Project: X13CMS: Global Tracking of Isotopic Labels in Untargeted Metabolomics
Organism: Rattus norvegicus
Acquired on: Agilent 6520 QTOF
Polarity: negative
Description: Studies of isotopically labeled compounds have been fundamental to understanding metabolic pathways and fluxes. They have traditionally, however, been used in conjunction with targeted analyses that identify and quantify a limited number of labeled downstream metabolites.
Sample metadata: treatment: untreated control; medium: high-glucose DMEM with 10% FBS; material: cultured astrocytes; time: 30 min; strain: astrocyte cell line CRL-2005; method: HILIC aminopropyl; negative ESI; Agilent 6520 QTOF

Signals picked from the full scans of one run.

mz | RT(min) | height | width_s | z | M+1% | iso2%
738.296 | 1.48 | 1.8e4 | 7 | 1 | 36 | -
697.285 | 1.50 | 1.1e6 | 8 | 1 | 39 | 9
695.304 | 1.50 | 1.4e5 | 8 | 1 | 39 | -
731.271 | 1.50 | 8.7e4 | 8 | 1 | 42 | 16
447.130 | 1.50 | 3.9e4 | 8 | 1 | 22 | -
681.288 | 1.50 | 1.3e4 | 8 | 1 | 48 | -
698.400 | 1.51 | 1.6e5 | 5 | 1 | 38 | 10
714.405 | 1.51 | 1.1e5 | 8 | 1 | 48 | 14
734.385 | 1.51 | 4.9e4 | 6 | 1 | 47 | 43
750.381 | 1.51 | 3.9e4 | 7 | 1 | 49 | 45
761.406 | 1.51 | 3.0e4 | 7 | - | - | -
762.399 | 1.51 | 2.4e4 | 8 | 1 | 40 | 20
777.399 | 1.51 | 2.3e4 | 7 | 1 | 63 | 25
730.399 | 1.53 | 9.0e4 | 7 | 1 | 54 | 15
746.395 | 1.53 | 6.8e4 | 8 | 1 | 45 | 17
758.430 | 1.53 | 3.8e4 | 7 | 1 | 51 | -
766.375 | 1.53 | 2.7e4 | 8 | 1 | 45 | 45
524.271 | 1.53 | 2.1e4 | 8 | 1 | 34 | -
744.410 | 1.53 | 2.1e4 | 6 | 1 | 60 | -
793.395 | 1.53 | 1.6e4 | 8 | 1 | 59 | -
760.416 | 1.53 | 1.3e4 | 7 | - | - | -
540.266 | 1.54 | 3.3e4 | 8 | 1 | 34 | -
774.425 | 1.54 | 2.1e4 | 7 | 1 | 55 | -
782.371 | 1.54 | 1.6e4 | 7 | 1 | 51 | 48
157.122 | 1.56 | 6.6e4 | 6 | 1 | 11 | -
242.174 | 1.56 | 4.7e4 | 6 | - | - | -
336.323 | 1.56 | 2.8e4 | 7 | 1 | 26 | -
790.420 | 1.56 | 1.7e4 | 8 | 1 | 55 | 28
993.588 | 1.57 | 8.3e4 | 8 | 1 | 59 | 19
205.158 | 1.59 | 1.3e5 | 6 | 1 | 15 | -
311.292 | 1.59 | 2.2e4 | 8 | - | - | -
329.044 | 1.59 | 1.2e4 | 7 | - | - | -
283.262 | 1.61 | 5.2e6 | 8 | 1 | 21 | 2
417.318 | 1.61 | 2.4e6 | 8 | 1 | 26 | 5
715.602 | 1.61 | 7.6e5 | 5 | 1 | 46 | 12
393.274 | 1.61 | 2.5e5 | 8 | 1 | 23 | 34
403.302 | 1.61 | 2.5e5 | 8 | 1 | 29 | 6
343.167 | 1.61 | 6.5e4 | 6 | 1 | 27 | -
613.534 | 1.61 | 4.5e4 | 8 | 1 | 41 | -
59.015 | 1.62 | 6.6e5 | 20 | 1 | 2 | -
44.999 | 1.62 | 6.8e4 | 9 | - | - | -
61.989 | 1.62 | 3.7e4 | 15 | - | - | -
641.565 | 1.62 | 2.6e4 | 7 | 1 | 43 | -
377.302 | 1.62 | 2.5e4 | 8 | 1 | 28 | -
269.245 | 1.62 | 2.0e4 | 10 | - | - | -
45.995 | 1.62 | 1.5e4 | 10 | - | - | -
34.970 | 1.62 | 1.5e4 | 10 | - | - | -
255.231 | 1.64 | 1.3e6 | 8 | 1 | 18 | 2
389.287 | 1.64 | 5.9e5 | 7 | 1 | 23 | 4
687.570 | 1.64 | 1.7e5 | 6 | 1 | 47 | 12
339.230 | 1.64 | 1.0e5 | 6 | 1 | 26 | -
375.272 | 1.64 | 5.0e4 | 7 | 1 | 28 | -
659.539 | 1.64 | 2.7e4 | 5 | 1 | 42 | -
401.322 | 1.65 | 6.4e4 | 6 | 1 | 26 | -
197.096 | 1.65 | 3.1e4 | 7 | - | - | -
365.243 | 1.65 | 2.7e4 | 8 | - | - | -
297.243 | 1.65 | 1.7e4 | 6 | - | - | -
371.276 | 1.65 | 1.6e4 | 7 | - | - | -
437.295 | 1.67 | 2.0e4 | 5 | - | - | -
461.341 | 1.67 | 1.9e4 | 5 | - | - | -
247.044 | 1.67 | 1.6e4 | 7 | - | - | -
413.193 | 1.68 | 2.3e5 | 7 | 1 | 26 | 5
771.497 | 1.68 | 1.3e5 | 6 | 1 | 52 | 16
827.392 | 1.68 | 9.0e4 | 5 | 1 | 57 | 17
149.094 | 1.68 | 4.5e4 | 7 | - | - | -
1049.483 | 1.68 | 4.5e4 | 7 | 1 | 67 | 24
743.466 | 1.68 | 3.6e4 | 7 | 1 | 53 | 16
431.329 | 1.68 | 3.4e4 | 8 | 1 | 27 | -
373.291 | 1.68 | 3.2e4 | 5 | 1 | 24 | -
279.121 | 1.70 | 2.0e5 | 6 | 1 | 16 | 3
473.212 | 1.70 | 1.5e5 | 6 | 1 | 28 | 8
145.050 | 1.70 | 4.4e4 | 6 | 1 | 11 | -
60.994 | 1.70 | 3.1e4 | 8 | - | - | -
115.039 | 1.70 | 1.6e4 | 6 | - | - | -
433.314 | 1.70 | 1.6e4 | 7 | - | - | -
128.071 | 1.70 | 1.6e4 | 6 | - | - | -
85.029 | 1.70 | 1.5e4 | 6 | - | - | -
459.198 | 1.70 | 1.3e4 | 6 | 1 | 39 | -
449.170 | 1.70 | 1.3e4 | 6 | 1 | 29 | 42
162.054 | 1.72 | 3.2e4 | 6 | - | - | -
385.175 | 1.73 | 7.2e4 | 5 | 1 | 24 | 4
445.193 | 1.73 | 2.5e4 | 7 | 1 | 29 | -
355.165 | 1.73 | 2.0e4 | 6 | 1 | 23 | -
429.188 | 1.75 | 5.6e4 | 7 | 1 | 28 | 10
149.059 | 1.75 | 3.7e4 | 8 | 1 | 12 | -
233.044 | 1.78 | 2.4e5 | 4 | - | - | -
173.023 | 1.78 | 2.0e5 | 5 | 1 | 10 | -
219.029 | 1.78 | 2.0e4 | 4 | - | - | -
153.018 | 1.78 | 1.3e4 | 5 | - | - | -
165.040 | 1.78 | 1.3e4 | 6 | - | - | -
868.565 | 1.79 | 2.0e4 | 5 | 1 | 53 | -
870.576 | 1.79 | 1.6e4 | 5 | 1 | 54 | -
866.551 | 1.79 | 1.5e4 | 5 | 1 | 60 | -
844.572 | 1.81 | 1.9e4 | 6 | 1 | 55 | -
842.549 | 1.81 | 1.8e4 | 5 | 1 | 52 | -
146.024 | 1.82 | 3.1e5 | 4 | 1 | 9 | -
251.127 | 1.82 | 4.6e4 | 5 | 1 | 17 | -
846.577 | 1.82 | 3.6e4 | 6 | 1 | 48 | 23
214.179 | 1.82 | 2.0e4 | 4 | - | - | -
209.117 | 1.82 | 2.0e4 | 4 | - | - | -
249.167 | 1.82 | 1.5e4 | 4 | - | - | -
117.048 | 1.82 | 1.4e4 | 5 | - | - | -
792.530 | 1.84 | 7.2e4 | 6 | 1 | 47 | 18
818.552 | 1.84 | 5.4e4 | 6 | 1 | 49 | 100
145.122 | 1.86 | 3.7e4 | 8 | - | - | -
790.531 | 1.86 | 2.3e4 | 7 | 1 | 50 | -
191.127 | 1.86 | 1.9e4 | 3 | - | - | -
417.153 | 1.86 | 1.5e4 | 6 | - | - | -
584.350 | 1.87 | 2.4e5 | 4 | 1 | 29 | 7
582.340 | 1.87 | 1.4e5 | 4 | 1 | 30 | -
178.086 | 1.87 | 6.6e4 | 4 | - | - | -
604.320 | 1.87 | 5.2e4 | 4 | 1 | 36 | -
226.178 | 1.87 | 2.0e4 | 5 | - | - | -
570.337 | 1.87 | 2.0e4 | 5 | 1 | 31 | -
606.334 | 1.87 | 1.8e4 | 4 | 1 | 32 | -
628.321 | 1.87 | 1.7e4 | 4 | 1 | 39 | -
764.518 | 1.87 | 1.7e4 | 8 | 1 | 47 | -
1017.674 | 1.87 | 1.6e4 | 4 | 1 | 54 | -
761.536 | 1.87 | 1.6e4 | 4 | - | - | -
989.647 | 1.87 | 1.6e4 | 4 | 1 | 61 | -
630.335 | 1.87 | 1.4e4 | 4 | 1 | 39 | -
568.343 | 1.87 | 1.4e4 | 5 | 1 | 43 | -
435.250 | 1.87 | 1.4e4 | 5 | 1 | 34 | -
75.045 | 1.87 | 1.4e4 | 10 | - | - | -
341.278 | 1.87 | 1.2e4 | 5 | - | - | -
754.292 | 1.87 | 1.2e4 | 4 | - | - | -
556.320 | 1.89 | 5.0e5 | 5 | 1 | 28 | 6
297.132 | 1.89 | 2.8e5 | 9 | 1 | 16 | 3
554.321 | 1.89 | 8.7e4 | 5 | 1 | 30 | -
409.233 | 1.89 | 3.4e4 | 5 | 1 | 22 | -
580.332 | 1.89 | 3.1e4 | 5 | 1 | 36 | -
590.307 | 1.89 | 3.1e4 | 7 | 1 | 36 | 17
528.284 | 1.89 | 2.4e4 | 11 | 1 | 32 | 19
357.151 | 1.89 | 2.2e4 | 9 | - | - | -
534.299 | 1.89 | 1.9e4 | 5 | 1 | 35 | -
542.320 | 1.89 | 1.8e4 | 5 | 1 | 32 | -
748.516 | 1.89 | 1.3e4 | 11 | 1 | 56 | -
540.322 | 1.89 | 1.3e4 | 5 | - | - | -
618.337 | 1.89 | 1.3e4 | 7 | 1 | 45 | -
451.324 | 1.90 | 2.2e4 | 22 | 1 | 30 | -
73.030 | 1.90 | 2.0e4 | 41 | - | - | -
514.320 | 1.90 | 1.3e4 | 27 | - | - | -
281.245 | 1.93 | 2.6e4 | 21 | 1 | 22 | -
253.214 | 1.93 | 1.5e4 | 25 | - | - | -
480.300 | 2.01 | 1.4e4 | 20 | 1 | 36 | 10
225.159 | 2.04 | 1.8e4 | 20 | - | - | -
172.956 | 2.09 | 1.1e5 | 43 | - | - | -
154.946 | 2.09 | 1.8e4 | 43 | - | - | -
351.217 | 2.09 | 1.6e4 | 40 | 1 | 26 | -
388.151 | 2.11 | 2.0e4 | 21 | 1 | 29 | -
478.288 | 2.11 | 1.4e4 | 31 | 1 | 37 | -
313.127 | 2.11 | 1.3e4 | 26 | - | - | -
173.956 | 2.12 | 1.3e4 | 43 | - | - | -
176.057 | 2.17 | 2.7e4 | 22 | - | - | -
121.040 | 2.22 | 3.2e5 | 18 | 1 | 7 | -
41.999 | 2.22 | 2.2e4 | 19 | - | - | -
133.085 | 2.26 | 1.8e4 | 35 | - | - | -
404.305 | 2.42 | 3.7e4 | 31 | 1 | 19 | -
540.321 | 2.44 | 1.6e4 | 4 | 1 | 34 | -
134.046 | 2.47 | 3.3e4 | 18 | - | - | -
307.192 | 2.47 | 1.4e4 | 23 | 1 | 18 | -
125.034 | 2.51 | 4.1e4 | 19 | 1 | 7 | -
241.080 | 2.53 | 1.9e4 | 24 | 1 | 17 | 12
293.176 | 2.54 | 2.9e4 | 15 | 1 | 19 | -
339.196 | 2.56 | 1.1e5 | 20 | 1 | 23 | 8
165.076 | 2.56 | 1.9e4 | 26 | - | - | -
140.985 | 2.58 | 4.4e4 | 17 | 1 | 8 | -
281.105 | 2.58 | 3.0e4 | 200 | 1 | 23 | -
375.271 | 2.58 | 2.5e4 | 30 | 1 | 25 | -
287.087 | 2.58 | 1.3e4 | 14 | - | - | -
44.999 | 2.59 | 2.2e5 | 22 | - | - | -
403.302 | 2.59 | 1.5e5 | 30 | - | - | -
271.083 | 2.59 | 3.1e4 | 23 | 1 | 19 | 7
257.068 | 2.59 | 2.5e4 | 16 | 1 | 16 | -
155.000 | 2.73 | 9.9e4 | 152 | 1 | 8 | -
285.098 | 2.75 | 2.3e4 | 204 | - | - | -
265.145 | 2.79 | 4.0e4 | 22 | 1 | 16 | -
325.181 | 2.81 | 1.2e5 | 31 | 1 | 21 | 7
417.318 | 2.87 | 2.4e5 | 20 | 1 | 25 | 5
389.287 | 2.87 | 4.0e4 | 21 | 1 | 27 | 5
60.018 | 3.00 | 2.2e4 | 250 | - | - | -
227.081 | 3.03 | 2.4e4 | 43 | - | - | -
311.165 | 3.04 | 1.2e5 | 26 | 1 | 19 | 7
167.064 | 3.08 | 2.6e4 | 60 | - | - | -
111.019 | 3.09 | 1.4e5 | 22 | - | - | -
249.045 | 3.09 | 1.3e4 | 54 | - | - | -
59.015 | 3.15 | 9.0e5 | 207 | - | - | -
141.015 | 3.17 | 2.2e4 | 203 | 1 | 9 | -
213.069 | 3.19 | 2.3e4 | 50 | - | - | -
297.149 | 3.23 | 4.5e4 | 28 | - | - | -
151.060 | 3.33 | 6.1e4 | 38 | - | - | -
91.040 | 3.34 | 2.4e4 | 41 | - | - | -
113.052 | 3.34 | 1.9e4 | 48 | - | - | -
245.077 | 3.36 | 1.8e4 | 49 | - | - | -
112.051 | 3.47 | 3.1e5 | 46 | - | - | -
379.248 | 3.90 | 2.6e4 | 67 | 1 | 29 | -
283.262 | 4.00 | 1.5e6 | 58 | 1 | 20 | -
306.055 | 4.06 | 1.4e4 | 41 | 1 | 19 | -
199.090 | 4.08 | 2.4e4 | 59 | - | - | -
279.037 | 4.08 | 1.3e4 | 41 | - | - | -
259.110 | 4.09 | 4.1e4 | 61 | - | - | -
253.090 | 4.14 | 1.6e4 | 63 | - | - | -
282.249 | 4.15 | 2.1e4 | 51 | - | - | -
303.084 | 4.17 | 1.4e4 | 52 | - | - | -
281.246 | 4.20 | 1.1e5 | 51 | - | - | -
405.317 | 4.22 | 2.9e4 | 51 | 1 | 25 | -
187.005 | 4.23 | 1.1e5 | 20 | 1 | 10 | -
243.060 | 4.28 | 4.0e4 | 40 | - | - | -
269.246 | 4.28 | 3.0e4 | 53 | - | - | -
263.094 | 4.31 | 1.8e4 | 137 | 1 | 20 | -
93.009 | 4.33 | 1.9e4 | 18 | - | - | -
181.070 | 4.34 | 2.2e5 | 56 | 1 | 7 | -
121.050 | 4.36 | 2.0e5 | 55 | 1 | 5 | -
267.230 | 4.36 | 1.2e4 | 44 | - | - | -
165.075 | 4.37 | 6.0e4 | 61 | 1 | 9 | -
279.230 | 4.39 | 2.0e4 | 45 | - | - | -
377.286 | 4.41 | 4.6e4 | 23 | 1 | 24 | -
539.498 | 4.42 | 1.2e4 | 45 | 1 | 39 | -
172.988 | 4.45 | 3.7e4 | 20 | 1 | 9 | -
351.217 | 4.51 | 4.6e4 | 38 | 1 | 24 | -
255.231 | 4.58 | 2.5e6 | 47 | 1 | 18 | 2
195.016 | 4.58 | 1.2e4 | 22 | - | - | -
144.991 | 4.58 | 1.2e4 | 22 | - | - | -
511.467 | 4.61 | 1.9e4 | 30 | 1 | 37 | -
253.215 | 4.66 | 5.7e4 | 42 | 1 | 19 | -
188.985 | 4.73 | 2.6e4 | 17 | - | - | -
353.046 | 4.86 | 7.4e4 | 37 | 1 | 23 | 8
241.215 | 4.89 | 3.3e4 | 48 | 1 | 19 | -
435.292 | 4.97 | 1.2e5 | 50 | 1 | 26 | -
463.323 | 5.00 | 1.0e5 | 39 | - | - | -
241.072 | 5.00 | 1.9e4 | 18 | - | - | -
464.326 | 5.05 | 2.7e4 | 39 | 1 | 22 | -
277.017 | 5.05 | 2.5e4 | 22 | 1 | 16 | -
153.015 | 5.11 | 2.5e4 | 78 | - | - | -
193.072 | 5.11 | 1.4e4 | 10 | - | - | -
359.116 | 5.16 | 1.2e5 | 77 | - | - | -
215.031 | 5.16 | 9.5e4 | 70 | 1 | 8 | -
217.030 | 5.20 | 3.3e4 | 74 | - | - | -
482.170 | 5.20 | 2.7e4 | 35 | 1 | 36 | -
227.199 | 5.23 | 5.2e4 | 44 | - | - | -
627.191 | 5.26 | 3.0e4 | 43 | - | - | -
261.056 | 5.26 | 1.3e4 | 73 | - | - | -
447.130 | 5.30 | 3.6e4 | 46 | 1 | 24 | -
381.098 | 5.33 | 1.6e4 | 62 | - | - | -
256.057 | 5.33 | 1.5e4 | 70 | - | - | -
172.989 | 5.42 | 1.2e4 | 22 | - | - | -
57.976 | 5.47 | 1.9e4 | 20 | - | - | -
400.142 | 5.56 | 1.4e4 | 69 | - | - | -
151.060 | 5.58 | 1.0e5 | 86 | - | - | -
360.120 | 5.59 | 1.8e4 | 77 | - | - | -
211.079 | 5.62 | 2.3e4 | 86 | - | - | -
87.009 | 5.69 | 2.5e4 | 94 | - | - | -
213.962 | 5.69 | 1.3e4 | 17 | - | - | -
449.153 | 5.72 | 1.3e4 | 52 | 1 | 29 | -
242.052 | 5.75 | 5.8e4 | 75 | - | - | -
162.047 | 5.78 | 2.0e4 | 96 | - | - | -
71.014 | 5.80 | 1.7e5 | 91 | - | - | -
143.034 | 5.80 | 1.3e5 | 94 | - | - | -
89.024 | 5.83 | 9.0e5 | 91 | - | - | -
107.034 | 5.83 | 3.6e4 | 104 | - | - | -
113.023 | 5.86 | 1.6e5 | 93 | - | - | -
361.130 | 5.87 | 3.1e4 | 38 | 1 | 16 | -
161.044 | 5.89 | 2.8e5 | 94 | - | - | -
131.035 | 5.91 | 7.1e4 | 114 | - | - | -
220.080 | 5.94 | 2.8e4 | 95 | - | - | -
263.016 | 5.94 | 1.6e4 | 19 | - | - | -
85.029 | 5.94 | 1.3e4 | 91 | - | - | -
179.055 | 5.95 | 2.4e6 | 100 | 1 | 7 | -
101.024 | 5.97 | 1.1e5 | 100 | - | - | -
84.951 | 5.97 | 2.2e4 | 18 | - | - | -
306.967 | 5.97 | 1.2e4 | 16 | - | - | -
181.070 | 5.98 | 8.3e5 | 54 | 1 | 7 | -
126.904 | 5.98 | 4.9e4 | 17 | - | - | -
241.089 | 5.98 | 2.5e4 | 63 | - | - | -
82.954 | 6.00 | 6.6e4 | 18 | - | - | -
119.034 | 6.03 | 2.0e5 | 123 | 1 | 6 | -
239.075 | 6.06 | 9.6e4 | 250 | - | - | -
406.162 | 6.17 | 1.3e4 | 38 | - | - | -
367.150 | 6.20 | 4.4e4 | 60 | - | - | -
221.052 | 6.20 | 3.0e4 | 275 | - | - | -
269.084 | 6.20 | 1.9e4 | 38 | - | - | -
331.113 | 6.22 | 1.2e4 | 28 | - | - | -
393.138 | 6.25 | 2.3e4 | 28 | - | - | -
469.343 | 6.26 | 2.6e4 | 57 | - | - | -
441.312 | 6.38 | 4.0e4 | 64 | - | - | -
209.065 | 6.39 | 2.2e4 | 72 | - | - | -
110.975 | 6.42 | 2.4e5 | 24 | - | - | -
366.140 | 6.42 | 2.8e4 | 169 | - | - | -
297.058 | 6.44 | 1.7e4 | 22 | - | - | -
551.188 | 6.44 | 1.5e4 | 84 | - | - | -
183.070 | 6.47 | 1.7e4 | 181 | - | - | -
168.065 | 6.55 | 3.2e5 | 25 | 1 | 12 | -
150.054 | 6.55 | 1.7e4 | 28 | - | - | -
207.011 | 6.59 | 1.2e4 | 22 | - | - | -
354.147 | 6.61 | 4.4e4 | 26 | - | - | -
454.138 | 6.61 | 1.7e4 | 32 | - | - | -
133.991 | 6.61 | 1.3e4 | 32 | - | - | -
343.117 | 6.69 | 9.8e4 | 36 | - | - | -
114.030 | 6.69 | 2.9e4 | 47 | - | - | -
157.036 | 6.70 | 1.1e6 | 43 | 1 | 6 | 1
337.063 | 6.73 | 6.5e4 | 46 | - | - | -
41.999 | 6.73 | 3.5e4 | 44 | - | - | -
517.084 | 6.73 | 1.6e4 | 31 | - | - | -
97.004 | 6.77 | 2.1e4 | 46 | - | - | -
220.033 | 6.97 | 1.4e4 | 17 | - | - | -
247.071 | 7.03 | 5.4e4 | 22 | - | - | -
63.993 | 7.03 | 1.3e4 | 19 | - | - | -
61.989 | 7.05 | 1.8e6 | 24 | - | - | -
248.070 | 7.05 | 1.1e6 | 24 | 1 | 1 | 2
242.050 | 7.05 | 1.4e5 | 25 | 1 | 8 | -
244.087 | 7.05 | 4.4e4 | 57 | - | - | -
146.964 | 7.05 | 1.5e4 | 11 | - | - | -
129.055 | 7.12 | 9.5e5 | 8 | - | - | -
315.150 | 7.12 | 4.7e5 | 7 | - | - | -
314.143 | 7.12 | 2.3e4 | 6 | - | - | -
483.165 | 7.14 | 1.6e4 | 12 | - | - | -
247.092 | 7.24 | 1.7e4 | 7 | - | - | -
351.030 | 7.31 | 2.6e4 | 17 | - | - | -
132.091 | 7.34 | 1.6e4 | 68 | - | - | -
310.148 | 7.42 | 7.6e5 | 115 | 1 | 14 | -
192.047 | 7.44 | 4.4e4 | 23 | - | - | -
518.169 | 7.44 | 1.5e4 | 23 | - | - | -
316.169 | 7.45 | 6.4e6 | 113 | 1 | 8 | -
130.087 | 7.45 | 2.4e6 | 71 | 1 | 7 | -
519.170 | 7.45 | 3.0e5 | 22 | 1 | 19 | 8
513.150 | 7.45 | 3.1e4 | 24 | 1 | 30 | -
249.062 | 7.45 | 2.9e4 | 26 | - | - | -
515.164 | 7.45 | 1.3e4 | 19 | - | - | -
283.161 | 7.47 | 1.5e4 | 68 | - | - | -
312.163 | 7.49 | 1.8e5 | 47 | 1 | 15 | -
115.039 | 7.49 | 1.0e5 | 17 | - | - | -
301.121 | 7.49 | 5.3e4 | 17 | - | - | -
463.235 | 7.61 | 1.5e4 | 25 | - | - | -
435.187 | 7.63 | 1.5e4 | 16 | - | - | -
323.105 | 7.64 | 2.1e4 | 21 | - | - | -
277.152 | 7.66 | 1.4e4 | 22 | - | - | -
166.016 | 7.69 | 5.2e4 | 19 | - | - | -
489.184 | 7.70 | 1.1e5 | 21 | 1 | 24 | 12
243.169 | 7.72 | 2.5e4 | 32 | - | - | -
493.192 | 7.74 | 2.5e6 | 37 | 1 | 20 | 8
233.091 | 7.74 | 1.3e4 | 32 | - | - | -
487.171 | 7.75 | 2.8e5 | 35 | 1 | 24 | -
492.188 | 7.75 | 1.2e5 | 37 | - | - | -
229.133 | 7.75 | 4.2e4 | 41 | - | - | -
307.110 | 7.77 | 1.5e6 | 44 | 1 | 18 | 8
429.251 | 7.78 | 3.1e4 | 31 | - | - | -
289.099 | 8.00 | 2.4e4 | 32 | - | - | -
333.089 | 8.03 | 4.4e5 | 28 | 1 | 19 | 7
255.112 | 8.06 | 2.0e4 | 30 | - | - | -
498.285 | 8.10 | 4.6e4 | 38 | 1 | 32 | -
87.022 | 8.16 | 1.3e4 | 152 | - | - | -
243.061 | 8.19 | 5.7e4 | 63 | - | - | -
45.026 | 8.22 | 1.6e4 | 165 | - | - | -
331.113 | 8.25 | 1.9e4 | 84 | - | - | -
247.099 | 8.28 | 1.7e4 | 106 | - | - | -
167.064 | 8.30 | 8.7e5 | 163 | - | - | -
91.031 | 8.30 | 4.3e4 | 171 | - | - | -
393.139 | 8.30 | 3.8e4 | 84 | - | - | -
231.080 | 8.30 | 3.1e4 | 169 | - | - | -
185.075 | 8.31 | 8.4e6 | 163 | 1 | 1 | 1
123.048 | 8.31 | 9.8e5 | 164 | - | - | -
365.136 | 8.31 | 3.3e5 | 166 | - | - | -
110.044 | 8.31 | 1.1e5 | 161 | - | - | -
90.021 | 8.31 | 5.9e4 | 202 | - | - | -
244.092 | 8.31 | 4.3e4 | 111 | - | - | -
122.044 | 8.31 | 3.3e4 | 164 | - | - | -
329.188 | 8.31 | 1.6e4 | 52 | - | - | -
371.157 | 8.33 | 1.5e6 | 148 | - | - | -
370.153 | 8.33 | 1.5e5 | 147 | - | - | -
246.098 | 8.33 | 2.4e4 | 189 | - | - | -
118.040 | 8.35 | 4.1e5 | 166 | - | - | -
166.063 | 8.35 | 4.2e4 | 208 | - | - | -
117.037 | 8.35 | 1.7e4 | 160 | - | - | -
364.134 | 8.35 | 1.7e4 | 167 | - | - | -
94.038 | 8.35 | 1.2e4 | 169 | - | - | -
92.035 | 8.36 | 1.7e6 | 170 | - | - | -
184.072 | 8.36 | 4.4e5 | 159 | - | - | -
136.051 | 8.36 | 1.6e5 | 165 | - | - | -
245.096 | 8.38 | 8.6e5 | 172 | - | - | -
149.053 | 8.38 | 3.5e5 | 169 | - | - | -
278.116 | 8.38 | 2.0e4 | 149 | - | - | -
74.024 | 8.39 | 3.4e5 | 167 | - | - | -
105.037 | 8.39 | 3.1e5 | 169 | - | - | -
154.061 | 8.39 | 1.5e5 | 165 | - | - | -
373.161 | 8.39 | 3.9e4 | 148 | - | - | -
61.021 | 8.42 | 5.7e5 | 166 | - | - | -
371.058 | 8.42 | 1.1e5 | 40 | 1 | 21 | -
269.084 | 8.42 | 1.9e4 | 95 | - | - | -
100.030 | 8.44 | 2.4e4 | 170 | - | - | -
372.160 | 8.44 | 1.9e4 | 92 | - | - | -
275.106 | 8.47 | 1.4e4 | 192 | - | - | -
265.001 | 8.64 | 2.1e5 | 35 | - | - | -
78.919 | 8.64 | 1.8e5 | 34 | - | - | -
266.999 | 8.66 | 2.2e5 | 35 | - | - | -
80.917 | 8.67 | 1.8e5 | 33 | - | - | -
260.981 | 8.67 | 2.6e4 | 37 | - | - | -
258.981 | 8.67 | 2.4e4 | 36 | - | - | -
265.997 | 8.67 | 1.3e4 | 28 | - | - | -
346.144 | 8.97 | 2.6e4 | 70 | - | - | -
350.153 | 8.99 | 3.3e6 | 65 | - | - | -
